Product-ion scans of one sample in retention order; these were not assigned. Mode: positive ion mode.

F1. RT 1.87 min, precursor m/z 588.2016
High (15–50 %): 121.0773,187.0859,194.0230,196.0063,275.0322,292.0380,322.0466,421.1041,426.1021,433.0826,491.1554,570.1765,572.1564,572.2125 | Top (> 50 %): 106.0652,232.1093,250.1165,553.1447

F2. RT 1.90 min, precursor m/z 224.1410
Mid (4–15 %): 95.0877,97.0276,118.0426,121.0537,135.0007,135.9504,139.0486,153.0189,167.0825,179.1382,222.0669 | High (15–50 %): 77.0388,92.0566,121.0636,166.0553 | Top (> 50 %): 91.0564,93.0692,165.0540

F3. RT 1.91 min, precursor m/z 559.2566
Mid (4–15 %): 84.0479,95.0683,130.0507,175.0856,187.1007,199.1141,218.0995,232.1068,232.1250,269.1328,269.9693 | High (15–50 %): 94.0648,251.1241 | Top (> 50 %): 121.0771,250.1184,268.1276

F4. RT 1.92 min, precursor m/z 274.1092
Mid (4–15 %): 127.0412,130.0620,154.0468,210.0767,239.0770,256.0651 | High (15–50 %): 84.0427,109.0278,114.0539,130.0496,142.0494,176.9849,203.0190,226.0700,256.0812 | Top (> 50 %): 97.0293,192.0649,238.0687

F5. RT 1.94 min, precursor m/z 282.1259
High (15–50 %): 81.0311,109.0765,120.0441,130.0707,135.0554,147.0905,153.0663,153.9535,175.0841,175.0989,247.0791,264.0995 | Top (> 50 %): 84.0449,108.0443,130.0506,136.0383,137.0466,219.0764

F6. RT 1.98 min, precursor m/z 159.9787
Mid (4–15 %): 80.0748,97.0638,114.9660,149.0905,151.0163,155.8171 | High (15–50 %): 114.0552,118.9441,130.0664,132.0661,133.0124,138.0414,148.9915,158.0878,158.1071 | Top (> 50 %): 112.0879

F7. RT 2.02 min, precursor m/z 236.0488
High (15–50 %): 106.9974,108.9555,121.0234,130.0524,149.1335,153.0019,158.9725,165.1047,188.0526,188.1113,193.0279,193.0671,195.0033,197.0952,211.0296,219.0432,221.0962 | Top (> 50 %): 125.0008

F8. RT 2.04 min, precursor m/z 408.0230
Mid (4–15 %): 153.9516,175.0884,207.9846,208.9771,208.9890,225.9958,289.9701 | High (15–50 %): 90.9469,161.9617,162.9729,179.9719,190.9650,225.9779,290.9788,307.9798,308.9888 | Top (> 50 %): 207.9683,325.9925

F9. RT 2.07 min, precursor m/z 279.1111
Mid (4–15 %): 136.9563,165.9925,167.9651,171.0302,179.0112,238.0484 | High (15–50 %): 118.9425,135.9500,153.9549,158.9717,173.0514,179.0004,194.9977,197.0114,202.9983,235.9620 | Top (> 50 %): 149.0235,176.9830

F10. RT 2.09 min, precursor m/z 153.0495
Mid (4–15 %): 81.0083,111.0326,128.0422 | High (15–50 %): 136.0149 | Top (> 50 %): 110.0353

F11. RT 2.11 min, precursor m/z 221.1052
High (15–50 %): 88.9677,106.0665,118.9425,119.0493,130.0642,130.0751,136.9562,148.0770,159.0632,162.0532,175.1006,176.9729,186.0596,204.0915,205.0615 | Top (> 50 %): 158.0638,176.0702,204.0664

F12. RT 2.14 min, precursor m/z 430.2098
Mid (4–15 %): 84.0418,130.0495,131.0551,137.0989,138.0735,147.0916,203.0821,248.1042,249.0854,250.1222,266.1466,266.1975,267.1172,348.0634 | High (15–50 %): 136.0617,137.0706,175.0880 | Top (> 50 %): 266.1129
